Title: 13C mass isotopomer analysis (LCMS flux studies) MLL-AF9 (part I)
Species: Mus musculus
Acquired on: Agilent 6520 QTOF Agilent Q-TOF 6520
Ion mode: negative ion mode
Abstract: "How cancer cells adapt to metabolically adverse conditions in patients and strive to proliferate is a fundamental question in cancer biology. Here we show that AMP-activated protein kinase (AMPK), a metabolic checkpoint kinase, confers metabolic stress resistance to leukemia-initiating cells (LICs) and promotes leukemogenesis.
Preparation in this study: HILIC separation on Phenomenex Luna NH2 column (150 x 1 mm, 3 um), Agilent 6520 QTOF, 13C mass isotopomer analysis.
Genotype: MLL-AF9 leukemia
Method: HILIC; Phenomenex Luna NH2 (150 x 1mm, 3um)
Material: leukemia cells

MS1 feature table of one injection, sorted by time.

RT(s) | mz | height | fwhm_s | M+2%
567 | 229.081 | 1.2e3 | 36 | -
567 | 389.123 | 1.2e3 | 9 | -
568 | 522.109 | 2.9e3 | 183 | -
568 | 115.075 | 2.3e3 | 203 | -
569 | 285.097 | 2.6e3 | 41 | -
569 | 271.099 | 2.0e3 | 108 | -
569 | 517.148 | 1.4e3 | 34 | -
569 | 176.053 | 1.4e3 | 12 | -
570 | 314.136 | 1.3e3 | 24 | -
570 | 276.048 | 1.2e3 | 9 | -
571 | 134.059 | 2.3e3 | 30 | -
571 | 180.057 | 1.5e3 | 27 | -
572 | 868.407 | 2.3e3 | 43 | -
572 | 191.002 | 1.8e3 | 21 | -
572 | 115.028 | 1.3e3 | 22 | -
573 | 509.224 | 1.8e3 | 26 | -
573 | 654.555 | 1.2e3 | 14 | -
574 | 70.030 | 3.3e3 | 20 | -
574 | 772.521 | 3.1e3 | 120 | -
575 | 235.181 | 1.4e3 | 22 | -
576 | 115.025 | 1.3e3 | 20 | -
577 | 189.004 | 5.4e3 | 23 | -
577 | 133.050 | 2.0e3 | 25 | -
577 | 74.025 | 1.6e3 | 29 | -
577 | 466.123 | 1.3e3 | 12 | -
578 | 95.025 | 3.3e3 | 25 | -
578 | 164.037 | 3.1e3 | 30 | -
578 | 821.603 | 2.7e3 | 15 | -
578 | 326.035 | 2.7e3 | 104 | -
578 | 116.034 | 1.7e3 | 29 | -
578 | 998.480 | 1.6e3 | 44 | -
579 | 389.119 | 1.4e3 | 54 | -
579 | 311.167 | 1.2e3 | 75 | -
580 | 406.158 | 1.7e3 | 91 | -
581 | 823.619 | 1.8e3 | 64 | -
581 | 724.520 | 1.7e3 | 8 | -
581 | 225.086 | 1.4e3 | 33 | -
583 | 185.056 | 2.5e3 | 33 | -
585 | 821.589 | 2.7e3 | 8 | -
585 | 176.052 | 1.6e3 | 10 | -
586 | 829.614 | 1.3e3 | 48 | -
587 | 143.106 | 2.2e3 | 50 | -
587 | 347.087 | 1.9e3 | 21 | -
587 | 156.066 | 1.3e3 | 29 | -
587 | 316.066 | 1.3e3 | 11 | -
588 | 445.227 | 1.3e3 | 11 | -
588 | 777.558 | 1.2e3 | 18 | -
589 | 822.622 | 3.2e3 | 16 | -
589 | 425.099 | 1.3e3 | 19 | -
590 | 330.126 | 1.8e3 | 12 | -
590 | 516.152 | 1.3e3 | 95 | -
591 | 344.145 | 3.7e3 | 38 | -
591 | 193.040 | 3.2e3 | 8 | -
591 | 271.155 | 1.5e3 | 26 | -
592 | 331.106 | 2.4e3 | 18 | -
592 | 347.091 | 1.8e3 | 10 | -
592 | 176.050 | 1.5e3 | 43 | -
592 | 767.550 | 1.4e3 | 24 | -
593 | 849.643 | 3.0e3 | 35 | -
593 | 333.102 | 1.2e3 | 17 | -
593 | 466.149 | 1.2e3 | 16 | -
594 | 648.467 | 3.1e3 | 61 | -
594 | 143.103 | 2.4e3 | 36 | -
595 | 248.042 | 1.8e3 | 4 | -
595 | 174.072 | 1.4e3 | 11 | -
595 | 425.096 | 1.3e3 | 28 | -
596 | 256.058 | 4.8e3 | 14 | -
596 | 210.929 | 1.5e3 | 11 | -
596 | 445.219 | 1.4e3 | 11 | -
597 | 193.038 | 3.5e3 | 43 | -
597 | 390.129 | 1.4e3 | 80 | -
598 | 646.452 | 2.6e3 | 61 | -
598 | 285.099 | 1.7e3 | 26 | -
599 | 619.433 | 5.7e3 | 64 | -
599 | 218.085 | 4.1e3 | 35 | -
599 | 822.615 | 3.3e3 | 42 | -
599 | 741.525 | 3.1e3 | 119 | -
599 | 220.091 | 1.4e3 | 33 | -
599 | 331.916 | 1.3e3 | 32 | -
600 | 194.037 | 5.0e3 | 30 | -
600 | 125.071 | 2.0e3 | 38 | -
600 | 626.251 | 1.4e3 | 19 | -
600 | 155.008 | 1.2e3 | 23 | -
601 | 274.051 | 3.5e3 | 118 | -
601 | 248.045 | 2.2e3 | 50 | -
601 | 235.179 | 1.6e3 | 24 | -
601 | 317.091 | 1.5e3 | 14 | -
601 | 234.043 | 1.4e3 | 35 | -
602 | 210.999 | 4.9e3 | 34 | -
602 | 296.008 | 2.7e3 | 41 | -
602 | 675.488 | 2.1e3 | 63 | -
602 | 913.579 | 1.4e3 | 100 | -
603 | 465.144 | 2.9e3 | 36 | -
603 | 445.223 | 1.3e3 | 23 | -
603 | 124.006 | 1.2e3 | 24 | -
604 | 748.522 | 3.1e3 | 141 | -
604 | 260.919 | 1.5e3 | 22 | -
604 | 162.039 | 1.2e3 | 10 | -
605 | 393.277 | 2.3e3 | 47 | -
605 | 288.067 | 1.8e3 | 103 | -
